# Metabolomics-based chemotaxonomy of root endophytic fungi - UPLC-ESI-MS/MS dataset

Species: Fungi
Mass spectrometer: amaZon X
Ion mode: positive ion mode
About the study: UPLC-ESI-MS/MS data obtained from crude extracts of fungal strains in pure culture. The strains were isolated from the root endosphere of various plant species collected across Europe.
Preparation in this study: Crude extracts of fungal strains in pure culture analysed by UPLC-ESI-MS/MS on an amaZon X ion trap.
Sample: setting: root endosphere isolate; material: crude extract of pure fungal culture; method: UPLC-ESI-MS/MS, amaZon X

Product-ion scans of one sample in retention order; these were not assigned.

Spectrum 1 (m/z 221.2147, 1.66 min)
111.001|905
113.021|165
119.115|816
124.115|399
133.147|672
135.114|151
147.146|353
149.116|253
150.116|331
159.051|238
160.060|957
162.896|370
165.131|481
172.958|684
175.145|179
176.022|480
177.053|564
185.147|822
197.139|273
200.901|891
201.954|999
203.160|667

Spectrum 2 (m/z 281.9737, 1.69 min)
135.110|80
138.036|49
149.137|57
151.096|66
163.166|108
168.008|42
180.030|267
181.030|45
182.066|74
205.062|999
206.031|79
220.091|172
231.050|204
236.987|106
239.288|44
245.148|182
247.246|377
252.027|52
261.999|52
263.157|449
264.082|136
265.281|230

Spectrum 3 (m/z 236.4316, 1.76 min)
105.040|76
118.026|127
120.997|95
123.108|131
133.100|97
147.167|220
157.080|73
161.091|373
163.144|191
165.142|109
175.166|363
176.046|167
187.119|78
189.105|396
191.011|140
199.162|272
207.037|188
216.024|178
216.198|124
217.113|999
218.178|223
220.031|105

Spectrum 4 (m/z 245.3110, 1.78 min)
107.122|114
121.121|147
131.121|221
147.083|99
157.033|170
165.013|105
173.110|294
175.039|177
177.134|135
182.910|136
185.098|381
189.063|321
197.022|188
199.082|637
201.119|182
203.983|131
207.092|222
209.069|512
215.091|293
217.104|999
225.027|222
227.123|773

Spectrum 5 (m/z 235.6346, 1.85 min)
121.007|41
123.137|75
133.144|79
135.110|60
147.084|296
149.137|93
161.049|222
163.110|150
171.122|80
173.114|53
175.066|155
176.152|69
176.977|109
189.084|270
191.074|72
193.046|152
199.124|285
207.045|240
216.124|222
217.121|999
220.055|140
224.866|41

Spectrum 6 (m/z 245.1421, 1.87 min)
119.137|122
120.070|213
143.162|308
149.116|238
159.039|348
161.052|314
171.199|159
173.139|320
183.191|125
185.077|434
187.018|130
188.086|206
189.113|411
199.122|461
203.246|192
207.071|991
209.079|290
215.088|432
217.111|562
225.029|478
225.970|197
227.116|999

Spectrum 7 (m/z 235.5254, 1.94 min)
123.098|137
131.143|56
133.128|81
147.091|188
157.053|68
161.093|276
163.044|96
165.100|102
173.092|92
174.102|150
175.083|301
176.037|229
189.128|374
189.932|71
190.865|51
191.112|72
193.069|63
199.172|231
207.243|167
216.171|205
217.152|999
220.048|127

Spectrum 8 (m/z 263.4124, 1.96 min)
137.076|145
143.105|198
145.110|198
157.149|235
159.095|202
161.178|150
163.098|169
177.050|153
185.103|214
189.055|210
199.138|561
203.076|231
207.141|146
209.104|178
217.128|371
220.062|137
221.061|114
227.084|490
235.068|180
244.079|145
245.111|999
246.099|104

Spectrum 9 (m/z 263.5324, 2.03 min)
105.094|126
131.064|103
137.147|137
143.123|95
149.106|120
161.094|78
163.128|96
171.081|82
177.118|242
181.105|68
185.117|89
189.107|239
199.123|271
201.093|65
203.083|138
207.056|192
209.186|66
217.128|190
227.106|376
228.142|90
235.073|66
245.116|999

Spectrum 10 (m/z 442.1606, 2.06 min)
353.965|999
354.977|248
380.022|98
381.015|98
397.982|341
398.992|127
400.006|52
416.020|58
416.431|42
417.097|56
419.379|50
419.679|42
423.942|185
424.943|88
425.252|45
438.358|40

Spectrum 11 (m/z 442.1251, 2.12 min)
354.002|999
355.002|217
356.006|47
380.018|119
380.985|127
398.011|239
398.988|87
415.971|53
418.919|44
423.998|91
424.937|70

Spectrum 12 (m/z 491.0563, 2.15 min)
251.987|40
278.974|168
295.960|101
296.966|150
335.949|114
344.978|48
346.007|49
357.999|153
359.037|61
363.016|999
364.030|225
375.941|277
376.987|110
429.925|49
445.925|54
446.979|43
455.012|60
472.084|108
473.014|93
473.228|58
474.027|68
